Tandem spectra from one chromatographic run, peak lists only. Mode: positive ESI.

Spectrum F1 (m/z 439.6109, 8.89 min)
peakList = [(423.2277, 65), (422.2280, 301), (421.2455, 1000), (404.2394, 58), (403.2189, 152), (394.2508, 53), (393.2367, 195), (381.2546, 109), (365.2269, 71), (312.1424, 55), (311.2067, 88), (295.1687, 60), (285.1809, 245), (284.1510, 54), (283.1503, 157), (267.1927, 104), (227.1106, 68), (191.0839, 59)]

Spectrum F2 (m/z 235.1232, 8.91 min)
peakList = [(217.0231, 180), (207.1232, 318), (203.0741, 549), (191.1437, 652), (189.1336, 1000), (185.0543, 447), (176.1047, 364), (175.0987, 608), (161.1334, 135), (159.1104, 901), (157.1338, 502), (151.0511, 113), (147.1061, 321), (139.0290, 148), (135.1104, 123), (131.0954, 331), (119.1443, 125), (117.0944, 117)]

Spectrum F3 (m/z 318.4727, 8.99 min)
peakList = [(301.2401, 216), (300.2571, 1000), (283.2930, 157), (282.2658, 594), (270.2727, 35), (265.2335, 64), (252.3145, 32)]

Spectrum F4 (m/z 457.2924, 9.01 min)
peakList = [(440.2384, 264), (439.2399, 1000), (438.2576, 220), (437.2532, 458), (422.2490, 107), (421.2245, 362), (419.2111, 129), (411.2992, 41), (409.1715, 47), (313.0989, 43), (236.1392, 110), (235.1410, 609), (223.0756, 69), (217.1570, 44), (207.1407, 48), (203.0834, 44), (159.0763, 44), (147.1034, 47)]

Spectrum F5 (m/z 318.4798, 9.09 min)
peakList = [(301.3069, 162), (300.2791, 1000), (283.2199, 87), (282.2746, 550), (270.2527, 93), (265.1438, 43), (264.2610, 50)]

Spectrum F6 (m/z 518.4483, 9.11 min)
peakList = [(502.3358, 59), (501.2910, 184), (500.2604, 794), (499.2014, 50), (484.2211, 31), (473.1382, 37), (419.2405, 32), (291.2718, 43), (285.1793, 33), (251.1839, 32), (235.1089, 33), (233.1260, 78), (185.0755, 86), (184.0421, 1000)]

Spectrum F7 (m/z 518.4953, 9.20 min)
peakList = [(501.2510, 243), (500.2798, 1000), (499.2564, 50), (184.0351, 360)]

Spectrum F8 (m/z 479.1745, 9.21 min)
peakList = [(461.1737, 44), (459.2923, 33), (258.1083, 68), (257.0762, 429), (246.0454, 156), (245.0628, 1000), (243.0690, 42)]

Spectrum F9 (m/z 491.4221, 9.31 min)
peakList = [(474.2087, 238), (473.2437, 1000), (456.2155, 194), (455.2342, 663), (445.2688, 115), (438.2331, 106), (437.2385, 465), (427.2888, 115), (420.2518, 71), (419.2379, 120), (409.3351, 82), (395.2443, 60), (339.1984, 94), (331.2222, 127), (315.1637, 176), (313.2150, 129), (289.2014, 88), (257.1127, 274)]

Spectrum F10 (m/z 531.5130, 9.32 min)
peakList = [(528.8037, 134), (522.0552, 180), (515.0854, 173), (514.2362, 162), (513.2941, 567), (513.0562, 152), (512.3045, 551), (502.1245, 260), (485.1567, 222), (484.2534, 220), (461.3033, 161), (446.1156, 137), (414.3987, 136), (399.0530, 243), (388.1552, 150), (353.1279, 431), (268.9880, 1000), (224.9521, 184)]

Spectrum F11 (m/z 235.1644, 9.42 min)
peakList = [(217.1587, 227), (207.1709, 309), (203.0837, 609), (193.1278, 221), (191.1318, 773), (189.0729, 789), (185.0779, 532), (179.0903, 220), (176.1354, 354), (175.1185, 749), (161.1295, 205), (159.1024, 1000), (157.1078, 260), (151.0765, 118), (147.1276, 273), (139.1031, 121), (133.1478, 134), (131.1046, 257)]

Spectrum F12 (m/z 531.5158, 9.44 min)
peakList = [(521.0974, 180), (515.3126, 167), (514.2662, 659), (513.2543, 828), (512.3229, 846), (511.7564, 278), (500.2095, 181), (496.2834, 173), (494.2582, 308), (489.1747, 187), (485.1873, 239), (473.1432, 196), (472.2185, 184), (455.2782, 181), (411.1575, 200), (233.0642, 551), (232.1347, 219), (198.0464, 1000)]

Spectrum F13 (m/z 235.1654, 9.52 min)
peakList = [(217.1048, 154), (207.1200, 436), (203.1119, 667), (193.1028, 185), (191.0906, 798), (189.1216, 745), (185.0854, 323), (179.1246, 132), (176.1703, 392), (175.0826, 595), (161.0954, 114), (159.1496, 1000), (157.1157, 383), (151.0130, 93), (147.1120, 227), (144.1076, 146), (139.0353, 105), (131.0954, 219)]

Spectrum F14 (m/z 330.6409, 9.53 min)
peakList = [(313.2533, 121), (312.2696, 1000), (311.2077, 41), (300.1817, 42), (295.2126, 151), (294.2492, 734), (282.2992, 45), (256.2430, 73)]

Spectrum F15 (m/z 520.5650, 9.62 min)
peakList = [(504.1909, 50), (503.2422, 141), (502.2993, 659), (185.0067, 61), (184.0122, 1000)]

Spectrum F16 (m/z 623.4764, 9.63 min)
peakList = [(613.1470, 62), (611.9668, 65), (609.7092, 66), (570.2703, 133), (569.1697, 945), (555.1263, 120), (552.1719, 198), (551.1866, 478), (513.5531, 69), (496.1951, 111), (495.1783, 556), (478.2330, 58), (477.2569, 411), (441.1758, 147), (424.1435, 208), (423.1814, 1000), (370.1381, 89), (369.0706, 582)]

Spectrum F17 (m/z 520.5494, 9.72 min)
peakList = [(504.3171, 46), (503.3064, 304), (502.3301, 1000), (185.0569, 30), (184.0513, 514)]

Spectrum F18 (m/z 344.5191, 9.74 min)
peakList = [(327.3178, 107), (326.2943, 480), (309.1992, 31), (308.2351, 120), (301.2690, 185), (300.2850, 1000), (283.2902, 98), (282.2823, 474), (270.2956, 43)]

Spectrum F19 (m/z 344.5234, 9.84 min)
peakList = [(327.2996, 154), (326.3206, 355), (309.2432, 31), (308.3457, 76), (301.3047, 277), (300.2665, 1000), (296.1780, 31), (283.2498, 37), (282.8702, 33), (282.2610, 484), (240.2303, 56)]

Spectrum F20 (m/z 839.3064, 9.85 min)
peakList = [(821.4532, 43), (820.5699, 203), (818.5502, 49), (803.4637, 86), (802.5746, 89), (723.2974, 39), (582.1813, 47), (564.1237, 73), (555.1082, 53), (554.1194, 40), (511.1345, 145), (468.2262, 72), (467.1388, 44), (451.1053, 48), (305.0695, 50), (289.0634, 447), (246.0219, 43), (245.0284, 1000)]

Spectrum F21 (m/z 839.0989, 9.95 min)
peakList = [(821.5265, 360), (820.4946, 897), (819.4247, 110), (818.9962, 39), (818.4855, 162), (802.4738, 47), (613.1469, 40), (580.2120, 45), (573.1754, 79), (571.1027, 50), (511.1184, 136), (467.1166, 92), (290.0737, 38), (289.0800, 313), (288.0162, 46), (287.0761, 44), (273.0891, 44), (245.0348, 1000)]

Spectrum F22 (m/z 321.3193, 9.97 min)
peakList = [(304.2014, 112), (303.1998, 764), (285.2718, 84), (266.1837, 119), (265.1575, 1000), (261.2300, 171), (253.1556, 122), (247.1403, 79), (235.1734, 90), (205.1241, 96), (187.1413, 89), (180.1768, 97), (179.1590, 978), (167.1839, 82), (161.1697, 70), (123.1458, 184), (121.1472, 69), (109.1416, 70)]

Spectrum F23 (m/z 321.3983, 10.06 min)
peakList = [(304.1832, 120), (303.2181, 566), (275.2574, 70), (266.1292, 65), (265.1656, 650), (261.2022, 164), (235.1770, 54), (205.1521, 71), (187.1399, 70), (180.1377, 85), (179.1806, 1000), (167.2021, 124), (149.0894, 62), (145.1670, 79), (133.1115, 66), (123.0585, 97), (121.1276, 70), (119.1408, 74)]

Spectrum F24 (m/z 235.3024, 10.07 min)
peakList = [(217.0398, 217), (207.1184, 198), (203.0458, 642), (193.0853, 236), (191.1213, 672), (189.1165, 932), (185.0623, 416), (179.0615, 118), (176.1120, 339), (175.0955, 638), (165.0269, 103), (161.1078, 129), (159.1333, 1000), (157.0829, 282), (147.1134, 304), (144.0939, 116), (133.1306, 102), (131.1011, 207)]

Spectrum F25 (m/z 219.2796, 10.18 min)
peakList = [(209.8030, 150), (203.1182, 1000), (176.8979, 88), (173.0211, 36), (162.9595, 30), (147.1718, 48), (123.0843, 295), (121.0848, 77), (111.0828, 65), (105.0221, 185)]

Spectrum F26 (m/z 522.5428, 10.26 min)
peakList = [(505.3126, 240), (504.3104, 876), (185.0427, 62), (184.0698, 1000)]

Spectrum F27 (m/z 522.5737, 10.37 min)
peakList = [(506.2376, 73), (505.2935, 289), (504.3059, 867), (503.3786, 48), (486.3503, 48), (477.2354, 55), (460.3222, 32), (434.2061, 30), (420.6554, 30), (419.0842, 32), (286.9980, 48), (185.0345, 46), (184.0596, 1000)]

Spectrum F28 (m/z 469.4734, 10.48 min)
peakList = [(452.1751, 48), (451.3457, 62), (436.3817, 43), (301.1569, 49), (300.3539, 33), (282.2219, 44), (237.1201, 33), (236.0435, 154), (235.0872, 1000), (233.1143, 33), (213.1529, 33), (212.1736, 220), (207.1682, 33), (203.0730, 45), (189.1777, 37), (175.0785, 35), (169.0839, 35), (147.1793, 32)]

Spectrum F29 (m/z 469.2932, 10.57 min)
peakList = [(452.2858, 75), (451.2859, 116), (450.4118, 130), (425.1685, 103), (423.1333, 80), (301.1670, 286), (300.2498, 148), (283.1670, 300), (282.2486, 86), (273.1500, 74), (255.0728, 80), (241.1141, 87), (236.1663, 143), (235.1070, 1000), (233.0938, 70), (212.1291, 554), (203.0188, 106), (191.1250, 89)]

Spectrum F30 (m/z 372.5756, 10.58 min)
peakList = [(355.1910, 77), (354.9682, 68), (354.2463, 844), (353.7747, 61), (353.2811, 422), (351.3984, 78), (335.3224, 200), (326.3097, 75), (310.3192, 153), (300.2643, 294), (289.7110, 95), (284.2692, 90), (283.2902, 1000), (281.9907, 60), (268.2613, 166), (249.0792, 67), (233.0791, 98), (180.0843, 67)]

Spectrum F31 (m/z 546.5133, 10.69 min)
peakList = [(531.2546, 72), (530.1982, 383), (529.2170, 1000), (528.3014, 199), (512.2119, 96), (511.2204, 393), (510.2270, 223), (499.1905, 82), (493.2629, 114), (492.2211, 140), (485.1689, 60), (483.2607, 174), (467.2684, 144), (465.2090, 97), (363.1081, 64), (256.1247, 64), (255.1741, 307), (173.0571, 59)]

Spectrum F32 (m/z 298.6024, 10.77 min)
peakList = [(281.0229, 73), (279.9910, 336), (279.2529, 1000), (278.0220, 169), (270.3023, 39), (251.2014, 390), (243.1776, 34), (235.1781, 67), (227.0217, 87), (218.9592, 83), (212.9281, 91), (205.1156, 157), (197.8656, 136), (194.1154, 38), (184.1163, 153), (183.0771, 510), (121.1468, 58)]

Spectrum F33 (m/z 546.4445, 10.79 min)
peakList = [(530.2767, 268), (529.2718, 1000), (528.2596, 155), (527.2365, 183), (511.3196, 135), (510.2757, 98), (493.1839, 32), (492.3368, 44), (483.2201, 52), (482.3196, 32), (468.3391, 46), (467.3025, 44), (423.2798, 33), (404.0583, 33), (403.1639, 79), (335.1855, 39), (255.1083, 83), (204.0845, 43)]

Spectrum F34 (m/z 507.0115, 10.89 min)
peakList = [(422.2111, 184), (421.1634, 374), (382.1343, 94), (381.1556, 583), (351.0745, 118), (350.0887, 104), (349.1282, 1000), (300.0848, 100), (299.1176, 630), (287.1248, 118), (259.0691, 131), (243.0786, 148), (229.0793, 119), (199.0949, 70), (192.9575, 62), (184.0297, 51), (171.1015, 85), (155.1005, 91)]

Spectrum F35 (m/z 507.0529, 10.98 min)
peakList = [(498.8463, 70), (489.2581, 98), (435.1481, 63), (429.3202, 1000), (422.1963, 90), (421.1769, 312), (385.2416, 90), (381.1718, 794), (361.1689, 77), (351.2002, 104), (350.1400, 138), (349.1280, 595), (300.0850, 74), (299.1412, 489), (287.1367, 71), (243.1031, 153), (192.9580, 72), (171.0276, 58)]

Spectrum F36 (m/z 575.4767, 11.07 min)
peakList = [(496.3073, 53), (495.3117, 201), (457.3062, 45), (456.3207, 250), (455.3181, 1000)]

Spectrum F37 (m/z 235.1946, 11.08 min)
peakList = [(217.1092, 285), (207.0730, 328), (205.0802, 133), (203.0750, 606), (193.1017, 172), (191.1324, 1000), (189.1338, 905), (185.1025, 525), (179.0838, 200), (176.1046, 365), (175.1170, 574), (161.0772, 177), (159.1306, 737), (157.0903, 378), (151.0806, 170), (147.1422, 388), (139.1055, 117), (131.1302, 323)]

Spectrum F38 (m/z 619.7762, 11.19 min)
peakList = [(539.3497, 201), (501.3781, 56), (500.3267, 258), (499.3206, 1000)]

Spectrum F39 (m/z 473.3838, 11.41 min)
peakList = [(457.2837, 176), (456.4346, 110), (456.2070, 294), (455.7873, 83), (455.3035, 525), (454.2673, 361), (453.3528, 172), (440.3286, 197), (439.3497, 1000), (438.4669, 125), (437.2929, 114), (428.2628, 140), (427.2630, 212), (412.4667, 102), (410.2642, 129), (389.2045, 92), (378.3199, 88), (318.1857, 158)]

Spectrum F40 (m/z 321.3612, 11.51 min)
peakList = [(304.2074, 188), (303.2069, 639), (275.1767, 105), (266.1542, 106), (265.1494, 833), (261.2130, 142), (253.1271, 108), (247.1595, 63), (233.0995, 86), (205.1142, 88), (193.1726, 61), (187.1638, 89), (180.1680, 116), (179.1370, 1000), (123.1159, 144), (121.1455, 60), (119.1247, 79), (109.1131, 64)]

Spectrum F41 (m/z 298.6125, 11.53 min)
peakList = [(282.1478, 246), (281.1966, 166), (280.1127, 500), (279.1711, 1000), (274.8015, 299), (269.9211, 185), (266.3033, 234), (261.1450, 331), (254.8343, 486), (252.0839, 184), (245.0242, 151), (185.9490, 364), (183.8655, 173), (173.1787, 159)]

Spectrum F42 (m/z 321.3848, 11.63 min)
peakList = [(303.1628, 471), (302.1845, 227), (301.2175, 116), (277.1469, 122), (265.1209, 1000), (261.2305, 110), (257.0532, 151), (253.1862, 100), (247.1608, 191), (223.1722, 125), (207.1878, 554), (205.1464, 120), (191.1432, 117), (179.1236, 851), (159.2035, 90), (145.1120, 106), (123.0822, 112), (119.0769, 117)]

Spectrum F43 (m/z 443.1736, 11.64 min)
peakList = [(426.2798, 216), (425.2643, 1000), (424.2754, 201), (423.2582, 223), (407.2011, 153), (398.3313, 71), (397.3063, 259), (395.2105, 75), (379.2804, 64), (355.1908, 112), (311.2746, 59), (302.1392, 64), (301.1331, 417), (299.1538, 58), (283.1538, 146), (281.1467, 62), (249.1796, 63), (231.1959, 58)]

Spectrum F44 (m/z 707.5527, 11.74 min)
peakList = [(696.3492, 64), (690.3836, 77), (689.3073, 225), (688.3656, 192), (687.3321, 293), (663.4604, 64), (645.3664, 57), (607.3829, 69), (589.3580, 71), (588.3264, 333), (587.3638, 1000), (561.2119, 88), (481.2064, 80), (429.1924, 57), (333.1621, 58), (301.0528, 90), (281.1710, 73), (207.0856, 80)]

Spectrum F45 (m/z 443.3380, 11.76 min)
peakList = [(427.2977, 238), (426.2496, 306), (425.2835, 861), (424.2664, 419), (423.2159, 324), (413.2399, 117), (409.2565, 1000), (407.2314, 108), (405.2949, 111), (398.3549, 152), (397.2639, 144), (395.3069, 120), (363.2428, 120), (327.2106, 106), (317.1485, 107), (315.1550, 121), (311.2787, 132), (301.2117, 107)]

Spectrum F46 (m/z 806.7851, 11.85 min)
peakList = [(647.2875, 34), (646.2458, 287), (645.2614, 1000), (546.1956, 121), (545.2226, 304), (402.1565, 61), (385.1129, 222), (384.1410, 845), (284.1301, 49), (266.0682, 128)]

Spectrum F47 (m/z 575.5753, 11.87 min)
peakList = [(559.2941, 298), (558.3243, 568), (557.2998, 770), (556.2245, 474), (555.6781, 406), (555.1246, 307), (543.3383, 555), (532.2569, 267), (531.1960, 537), (512.2405, 309), (496.2197, 269), (495.2385, 469), (479.3344, 294), (477.2668, 258), (456.4799, 389), (455.2821, 1000), (409.2266, 331), (332.1117, 335)]

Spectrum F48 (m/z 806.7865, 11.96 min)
peakList = [(789.3943, 89), (788.4796, 77), (787.3849, 113), (786.4943, 104), (708.3860, 33), (647.3188, 69), (646.2832, 332), (645.2610, 1000), (555.2665, 33), (547.2959, 45), (546.2069, 61), (545.1996, 390), (402.2222, 35), (386.2113, 38), (385.1385, 195), (384.1345, 687), (267.0450, 51), (266.0830, 134)]

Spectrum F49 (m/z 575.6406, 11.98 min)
peakList = [(559.2474, 393), (558.4567, 369), (558.0474, 228), (557.4377, 296), (557.2473, 528), (556.3350, 1000), (553.2561, 363), (552.1139, 243), (539.0300, 309), (535.1418, 295), (530.2059, 272), (529.2053, 422), (495.4013, 515), (477.2417, 228), (476.1948, 826), (462.1196, 238), (456.4333, 288), (455.4396, 697)]

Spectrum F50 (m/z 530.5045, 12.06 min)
peakList = [(514.2405, 167), (513.2653, 483), (512.2590, 623), (495.2533, 166), (494.2682, 65), (469.2682, 48), (463.1734, 311), (462.2129, 1000), (448.1678, 58), (422.2749, 66), (324.2032, 112), (323.2156, 399), (314.1522, 112), (305.1802, 142), (297.2566, 51), (295.2568, 171), (281.2224, 111), (255.1871, 83)]

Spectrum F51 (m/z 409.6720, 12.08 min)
peakList = [(393.2760, 117), (392.2177, 309), (391.2457, 1000), (381.2738, 91), (374.2009, 98), (321.2255, 233), (303.1725, 102), (285.1879, 119), (283.1522, 138), (268.1327, 98), (267.1033, 651), (265.1092, 365), (249.0542, 116), (237.1236, 98), (211.0614, 96), (187.0819, 93), (173.1393, 201), (171.0826, 243)]

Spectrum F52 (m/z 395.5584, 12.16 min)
peakList = [(378.2506, 223), (377.2977, 822), (325.2009, 87), (312.1546, 137), (311.2108, 1000), (308.2130, 51), (307.2630, 203), (297.1818, 71), (294.2034, 70), (293.1857, 300), (283.1976, 51), (271.1891, 101), (270.1965, 67), (269.2370, 286), (253.1664, 79), (251.1807, 254), (241.1780, 87), (199.1844, 60)]

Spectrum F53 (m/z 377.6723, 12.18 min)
peakList = [(307.2255, 94), (293.1685, 180), (253.2344, 388), (252.1686, 124), (251.1348, 344), (225.1231, 97), (223.1111, 133), (211.0990, 171), (209.1385, 123), (198.1252, 95), (197.0732, 313), (195.0987, 105), (185.0733, 204), (171.1077, 1000), (160.1295, 109), (159.1149, 796), (157.0941, 820), (142.0286, 125)]

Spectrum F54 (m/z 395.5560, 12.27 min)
peakList = [(378.2838, 118), (377.3119, 850), (337.1863, 57), (335.2759, 61), (325.2238, 166), (312.1689, 89), (311.2025, 1000), (307.2136, 192), (297.1782, 115), (293.1993, 395), (283.1959, 76), (279.2085, 55), (271.1811, 180), (269.2179, 353), (253.1281, 93), (251.1520, 202), (241.1508, 81), (199.1449, 93)]

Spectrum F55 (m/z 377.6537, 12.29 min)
peakList = [(359.1944, 309), (358.2421, 169), (347.3607, 153), (346.2821, 747), (293.1474, 257), (253.1149, 392), (251.1770, 384), (223.1256, 122), (211.1039, 194), (197.1192, 403), (185.1210, 146), (183.0979, 186), (171.1183, 930), (160.1178, 123), (159.1027, 1000), (158.1219, 167), (157.1307, 840), (142.1348, 229)]

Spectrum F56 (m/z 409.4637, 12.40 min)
peakList = [(392.2611, 308), (391.2632, 1000), (390.2375, 303), (381.2249, 193), (363.3227, 240), (339.1924, 307), (325.2310, 198), (297.1715, 177), (285.1392, 509), (283.1380, 392), (281.1637, 166), (269.1502, 753), (267.2295, 231), (265.0962, 243), (225.1947, 161), (211.1270, 513), (175.1307, 179), (159.1119, 171)]

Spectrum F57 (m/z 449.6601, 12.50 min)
peakList = [(439.6779, 130), (433.1779, 1000), (432.3433, 139), (431.2814, 122), (430.1936, 447), (413.3342, 149), (406.1153, 123), (405.1775, 181), (404.8670, 228), (402.9596, 133), (398.1970, 259), (391.1792, 240), (369.2404, 132), (363.2718, 207), (349.1471, 156), (343.2405, 218), (334.1780, 138), (268.2094, 171)]

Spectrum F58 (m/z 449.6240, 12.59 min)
peakList = [(439.1824, 112), (433.2051, 174), (432.2148, 470), (431.2164, 1000), (430.2520, 205), (419.1180, 146), (418.1740, 222), (417.0875, 250), (407.1665, 149), (405.2379, 214), (404.1704, 130), (403.2212, 241), (398.7865, 117), (389.1947, 135), (337.1289, 147), (325.3005, 147), (312.3663, 177), (303.1157, 107)]

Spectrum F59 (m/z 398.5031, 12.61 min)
peakList = [(381.2236, 286), (380.3570, 599), (379.3468, 253), (367.2634, 299), (366.2806, 1000), (362.4155, 201), (350.3326, 234), (348.2831, 205), (336.2902, 244), (322.2662, 255), (310.1896, 163), (299.1694, 123), (266.2586, 160), (265.2460, 961), (154.0889, 130), (140.0687, 169), (122.1041, 211), (112.1361, 155)]

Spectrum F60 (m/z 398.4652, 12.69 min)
peakList = [(381.2742, 154), (380.3191, 728), (379.2393, 508), (366.3069, 743), (363.2137, 181), (362.4034, 164), (353.1957, 178), (350.2690, 1000), (348.1199, 159), (338.0223, 156), (337.3092, 248), (336.2676, 327), (322.3165, 213), (265.2307, 508), (217.1832, 222), (200.2458, 266), (187.1171, 160), (161.0385, 158)]

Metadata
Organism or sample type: Fungi
MS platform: amaZon X
Preparation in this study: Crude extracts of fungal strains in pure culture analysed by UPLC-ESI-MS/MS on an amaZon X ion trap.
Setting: root endosphere isolate
Method: UPLC-ESI-MS/MS, amaZon X
Material: crude extract of pure fungal culture
Project: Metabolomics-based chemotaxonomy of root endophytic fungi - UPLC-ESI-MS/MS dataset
